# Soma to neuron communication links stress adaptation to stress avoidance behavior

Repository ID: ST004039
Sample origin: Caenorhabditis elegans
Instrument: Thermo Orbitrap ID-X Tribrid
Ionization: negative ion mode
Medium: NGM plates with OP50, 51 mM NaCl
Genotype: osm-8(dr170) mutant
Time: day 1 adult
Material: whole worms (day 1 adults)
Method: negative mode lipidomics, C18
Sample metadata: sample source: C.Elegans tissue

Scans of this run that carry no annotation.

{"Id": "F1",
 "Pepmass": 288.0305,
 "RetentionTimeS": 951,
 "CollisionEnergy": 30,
 "peakList": [[59.014, 100], [185.963, 4], [203.973, 11], [227.973, 14], [228.981, 4]]}

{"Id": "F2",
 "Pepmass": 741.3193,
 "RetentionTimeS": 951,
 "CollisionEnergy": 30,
 "peakList": [[281.209, 5], [281.248, 100], [282.251, 22], [295.265, 10], [296.269, 4], [458.306, 3], [476.313, 6], [734.520, 3]]}

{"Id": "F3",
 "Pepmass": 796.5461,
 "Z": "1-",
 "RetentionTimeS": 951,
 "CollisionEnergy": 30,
 "peakList": [[267.233, 16], [281.209, 5], [281.248, 100], [282.254, 7], [432.293, 5], [450.301, 10], [714.546, 21], [715.557, 3]]}

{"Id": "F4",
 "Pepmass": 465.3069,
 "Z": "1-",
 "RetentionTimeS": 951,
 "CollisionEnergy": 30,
 "peakList": [[59.014, 100], [152.164, 14], [405.286, 32]]}

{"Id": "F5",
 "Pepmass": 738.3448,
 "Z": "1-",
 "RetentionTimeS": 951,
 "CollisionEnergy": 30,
 "peakList": [[82.946, 87], [113.904, 79], [117.054, 98], [128.089, 84], [146.995, 75], [185.961, 88], [344.766, 100]]}

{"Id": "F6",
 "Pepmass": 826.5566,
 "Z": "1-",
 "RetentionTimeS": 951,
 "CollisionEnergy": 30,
 "peakList": [[149.860, 29], [281.251, 100], [282.253, 60], [283.261, 37], [746.563, 44]]}

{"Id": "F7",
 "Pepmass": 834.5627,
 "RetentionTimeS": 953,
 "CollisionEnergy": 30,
 "peakList": [[168.043, 7], [241.218, 4], [250.198, 3], [269.249, 56], [283.264, 61], [284.269, 4], [305.249, 100], [306.252, 8], [311.295, 6], [446.305, 3], [464.317, 10], [480.373, 3], [752.559, 23], [757.620, 6], [759.625, 9], [760.599, 27], [761.575, 4]]}

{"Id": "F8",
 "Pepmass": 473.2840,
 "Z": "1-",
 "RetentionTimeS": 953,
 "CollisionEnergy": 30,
 "peakList": [[59.014, 36], [64.089, 6], [87.009, 8], [140.881, 6], [473.283, 100]]}

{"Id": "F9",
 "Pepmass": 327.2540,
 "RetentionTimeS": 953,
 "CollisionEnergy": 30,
 "peakList": [[59.014, 55], [166.203, 19], [168.966, 19], [327.257, 100]]}

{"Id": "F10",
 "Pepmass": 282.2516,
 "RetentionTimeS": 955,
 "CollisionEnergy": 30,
 "peakList": [[52.190, 8], [57.432, 8], [71.867, 8], [112.604, 8], [141.542, 6], [167.393, 7], [282.252, 100]]}

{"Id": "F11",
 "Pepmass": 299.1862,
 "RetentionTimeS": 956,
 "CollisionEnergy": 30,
 "peakList": [[59.014, 100], [74.988, 25], [87.009, 45], [113.061, 29], [217.002, 42], [281.212, 29], [299.189, 74]]}

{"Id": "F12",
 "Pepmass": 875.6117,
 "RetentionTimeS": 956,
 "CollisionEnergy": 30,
 "peakList": [[295.264, 77], [296.268, 100], [297.270, 45], [298.273, 11], [572.471, 5], [704.386, 6], [799.601, 6], [801.611, 38]]}

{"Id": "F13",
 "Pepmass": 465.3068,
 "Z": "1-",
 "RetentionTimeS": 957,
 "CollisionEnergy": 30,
 "peakList": [[59.014, 100], [61.988, 22], [147.008, 16], [405.287, 36]]}

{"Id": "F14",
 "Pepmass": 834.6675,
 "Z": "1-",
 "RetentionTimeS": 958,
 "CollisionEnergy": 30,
 "peakList": [[168.044, 21], [223.024, 5], [269.249, 18], [283.267, 16], [288.072, 5], [305.249, 30], [358.974, 5], [752.561, 8], [757.629, 13], [758.624, 14], [759.629, 26], [760.632, 100]]}

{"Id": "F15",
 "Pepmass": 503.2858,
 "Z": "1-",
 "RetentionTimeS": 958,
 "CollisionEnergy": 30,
 "peakList": [[59.014, 100], [72.132, 42], [95.840, 39], [128.905, 36]]}

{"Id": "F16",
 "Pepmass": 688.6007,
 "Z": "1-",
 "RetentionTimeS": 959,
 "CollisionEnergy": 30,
 "peakList": [[218.136, 81], [406.650, 100]]}

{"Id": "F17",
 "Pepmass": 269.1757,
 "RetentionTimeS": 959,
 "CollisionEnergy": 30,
 "peakList": [[56.079, 34], [269.176, 100]]}

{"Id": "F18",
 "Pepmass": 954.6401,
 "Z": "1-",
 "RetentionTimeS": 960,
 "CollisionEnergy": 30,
 "peakList": [[141.017, 100], [295.262, 8]]}

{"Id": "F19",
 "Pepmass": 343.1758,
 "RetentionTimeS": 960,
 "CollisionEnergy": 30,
 "peakList": [[54.913, 30], [59.014, 100], [87.009, 38], [100.013, 36], [210.059, 28], [224.850, 29]]}

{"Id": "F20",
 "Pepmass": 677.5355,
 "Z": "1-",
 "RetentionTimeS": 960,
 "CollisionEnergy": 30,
 "peakList": [[82.123, 100], [97.497, 81], [100.933, 91], [309.188, 83], [347.600, 89]]}

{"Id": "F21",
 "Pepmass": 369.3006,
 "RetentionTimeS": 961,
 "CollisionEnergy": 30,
 "peakList": [[59.014, 71], [155.183, 24], [263.176, 23], [355.971, 25], [369.295, 100]]}

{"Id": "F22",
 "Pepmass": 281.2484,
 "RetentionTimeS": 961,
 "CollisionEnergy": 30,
 "peakList": [[281.141, 1], [281.165, 1], [281.182, 1], [281.248, 100], [281.312, 1], [281.330, 1]]}

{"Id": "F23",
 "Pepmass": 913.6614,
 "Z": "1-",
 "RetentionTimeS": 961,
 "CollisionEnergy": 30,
 "peakList": [[141.017, 100], [195.840, 5], [235.007, 5], [299.831, 5], [757.625, 21]]}

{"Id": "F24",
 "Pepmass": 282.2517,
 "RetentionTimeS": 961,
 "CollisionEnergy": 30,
 "peakList": [[58.968, 7], [102.139, 9], [193.836, 8], [282.252, 100]]}

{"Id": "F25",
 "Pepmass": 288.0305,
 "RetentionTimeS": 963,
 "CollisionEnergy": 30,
 "peakList": [[59.014, 100], [185.963, 5], [203.973, 13], [227.973, 17], [228.980, 4]]}

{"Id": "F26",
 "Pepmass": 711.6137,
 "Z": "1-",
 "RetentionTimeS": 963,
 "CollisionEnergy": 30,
 "peakList": [[80.442, 95], [131.640, 99], [138.424, 85], [634.477, 83], [656.012, 100]]}

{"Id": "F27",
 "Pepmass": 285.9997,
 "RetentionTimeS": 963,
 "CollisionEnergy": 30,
 "peakList": [[59.014, 100], [73.023, 19], [225.979, 19]]}

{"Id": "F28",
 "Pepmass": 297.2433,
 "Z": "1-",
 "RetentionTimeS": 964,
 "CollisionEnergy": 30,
 "peakList": [[219.025, 5], [297.243, 100]]}

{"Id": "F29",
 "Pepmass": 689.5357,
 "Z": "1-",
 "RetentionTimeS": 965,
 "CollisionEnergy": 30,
 "peakList": [[117.032, 25], [158.976, 25], [222.154, 28], [241.218, 100], [247.879, 29], [255.235, 70], [518.131, 25]]}

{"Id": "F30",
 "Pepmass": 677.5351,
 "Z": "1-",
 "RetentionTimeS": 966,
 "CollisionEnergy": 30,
 "peakList": [[97.066, 89], [190.380, 85], [296.358, 92], [662.403, 100]]}

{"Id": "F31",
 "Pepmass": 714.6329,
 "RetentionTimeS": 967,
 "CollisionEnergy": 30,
 "peakList": [[267.233, 100], [267.260, 3], [268.236, 8], [446.305, 4], [464.315, 8]]}

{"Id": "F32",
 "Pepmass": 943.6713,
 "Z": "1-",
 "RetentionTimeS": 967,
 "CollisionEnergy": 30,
 "peakList": [[99.008, 6], [100.933, 39], [113.061, 7], [141.017, 100], [157.050, 13], [158.975, 33], [353.682, 7], [787.630, 38], [788.631, 13], [790.937, 6]]}

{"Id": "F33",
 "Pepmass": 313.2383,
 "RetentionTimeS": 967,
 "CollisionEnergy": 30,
 "peakList": [[59.010, 23], [59.014, 100], [91.022, 38], [107.940, 22], [113.975, 22], [313.240, 73]]}

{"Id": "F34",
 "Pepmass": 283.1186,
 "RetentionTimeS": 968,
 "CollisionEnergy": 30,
 "peakList": [[210.166, 90], [283.122, 100]]}

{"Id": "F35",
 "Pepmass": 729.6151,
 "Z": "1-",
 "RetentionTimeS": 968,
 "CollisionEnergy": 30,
 "peakList": [[140.012, 75], [267.235, 32], [281.249, 100], [720.203, 34]]}

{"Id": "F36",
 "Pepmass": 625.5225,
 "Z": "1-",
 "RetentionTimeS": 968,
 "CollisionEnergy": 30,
 "peakList": [[69.439, 100], [103.905, 89], [141.890, 90], [185.861, 100]]}

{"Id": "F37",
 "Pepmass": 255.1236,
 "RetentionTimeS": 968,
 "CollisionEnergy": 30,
 "peakList": [[255.162, 1], [255.197, 10], [255.232, 100], [255.260, 2]]}

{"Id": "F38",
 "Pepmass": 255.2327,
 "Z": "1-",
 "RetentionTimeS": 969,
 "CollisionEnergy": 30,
 "peakList": [[255.090, 1], [255.122, 1], [255.163, 1], [255.197, 10], [255.232, 100], [255.259, 2]]}

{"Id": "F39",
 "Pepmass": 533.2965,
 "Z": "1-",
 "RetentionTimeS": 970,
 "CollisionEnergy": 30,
 "peakList": [[56.843, 41], [59.014, 100], [62.789, 41], [63.404, 45], [112.740, 46], [149.582, 51], [159.477, 44], [491.195, 45]]}

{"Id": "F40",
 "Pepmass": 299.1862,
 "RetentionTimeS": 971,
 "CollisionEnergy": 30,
 "peakList": [[59.014, 84], [87.009, 71], [89.916, 32], [113.061, 37], [217.003, 74], [299.189, 100]]}

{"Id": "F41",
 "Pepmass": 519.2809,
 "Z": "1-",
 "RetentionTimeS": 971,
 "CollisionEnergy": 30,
 "peakList": [[59.014, 100], [61.988, 51], [113.061, 59], [129.133, 49], [178.146, 44], [218.861, 40], [238.760, 48], [298.212, 44]]}

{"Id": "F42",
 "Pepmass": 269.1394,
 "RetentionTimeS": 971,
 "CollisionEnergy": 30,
 "peakList": [[72.993, 100]]}

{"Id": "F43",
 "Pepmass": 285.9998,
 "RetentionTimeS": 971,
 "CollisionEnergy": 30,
 "peakList": [[59.014, 100], [172.920, 19]]}

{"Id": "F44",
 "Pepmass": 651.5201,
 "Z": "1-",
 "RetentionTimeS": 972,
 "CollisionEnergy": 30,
 "peakList": [[100.933, 100], [129.107, 68], [194.014, 67], [204.761, 68]]}

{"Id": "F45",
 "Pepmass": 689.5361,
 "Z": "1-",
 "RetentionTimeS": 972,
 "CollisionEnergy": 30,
 "peakList": [[98.370, 99], [182.720, 90], [602.139, 100]]}

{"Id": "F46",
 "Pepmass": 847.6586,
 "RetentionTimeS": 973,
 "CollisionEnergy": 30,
 "peakList": [[89.082, 36], [168.043, 46], [421.110, 32], [625.447, 35], [751.241, 35], [773.614, 100]]}

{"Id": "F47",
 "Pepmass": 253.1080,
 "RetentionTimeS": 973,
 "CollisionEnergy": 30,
 "peakList": [[54.160, 24], [209.155, 100]]}

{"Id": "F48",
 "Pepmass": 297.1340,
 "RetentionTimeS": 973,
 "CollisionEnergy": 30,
 "peakList": [[82.005, 80], [297.134, 100]]}

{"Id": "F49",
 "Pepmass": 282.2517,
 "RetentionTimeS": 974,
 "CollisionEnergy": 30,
 "peakList": [[70.512, 7], [129.849, 7], [195.895, 8], [278.477, 8], [282.252, 100]]}

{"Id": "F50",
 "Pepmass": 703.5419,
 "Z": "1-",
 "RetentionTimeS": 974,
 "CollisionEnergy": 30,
 "peakList": [[102.546, 95], [148.522, 87], [476.751, 100]]}

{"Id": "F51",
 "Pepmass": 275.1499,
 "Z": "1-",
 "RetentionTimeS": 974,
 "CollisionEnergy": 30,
 "peakList": [[59.014, 100], [76.104, 35], [217.974, 32], [275.152, 95]]}

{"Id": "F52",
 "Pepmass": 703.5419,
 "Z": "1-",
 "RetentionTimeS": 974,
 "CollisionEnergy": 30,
 "peakList": [[160.353, 78], [241.215, 95], [242.897, 81], [249.061, 83], [264.482, 87], [428.596, 100]]}

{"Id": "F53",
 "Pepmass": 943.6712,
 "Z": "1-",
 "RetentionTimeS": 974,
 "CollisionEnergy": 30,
 "peakList": [[141.017, 100], [184.046, 18], [347.187, 19], [787.633, 50]]}

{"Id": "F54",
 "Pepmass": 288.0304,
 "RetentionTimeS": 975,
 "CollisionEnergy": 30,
 "peakList": [[59.014, 100], [185.963, 5], [203.973, 12], [227.973, 15], [228.979, 4]]}

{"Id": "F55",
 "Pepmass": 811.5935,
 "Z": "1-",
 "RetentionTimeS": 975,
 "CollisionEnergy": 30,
 "peakList": [[140.011, 22], [143.658, 3], [240.376, 3], [729.593, 100], [730.598, 16]]}

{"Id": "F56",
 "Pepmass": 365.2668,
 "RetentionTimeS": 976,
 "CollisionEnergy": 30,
 "peakList": [[71.210, 11], [80.821, 14], [90.484, 13], [97.633, 12], [102.502, 13], [111.367, 14], [271.378, 12], [283.264, 100]]}

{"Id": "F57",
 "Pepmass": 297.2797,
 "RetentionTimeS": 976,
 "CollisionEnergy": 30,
 "peakList": [[79.109, 28], [92.941, 26], [121.030, 36], [297.281, 100]]}

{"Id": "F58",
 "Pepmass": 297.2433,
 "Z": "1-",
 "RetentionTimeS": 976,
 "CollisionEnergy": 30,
 "peakList": [[121.029, 8], [297.244, 100]]}

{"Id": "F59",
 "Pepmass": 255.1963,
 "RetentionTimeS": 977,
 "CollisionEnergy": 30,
 "peakList": [[255.124, 1], [255.160, 1], [255.197, 9], [255.233, 100], [255.259, 2]]}

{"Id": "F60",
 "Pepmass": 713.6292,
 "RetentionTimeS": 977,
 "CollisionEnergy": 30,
 "peakList": [[82.092, 7], [267.233, 100], [307.033, 6], [429.915, 7]]}
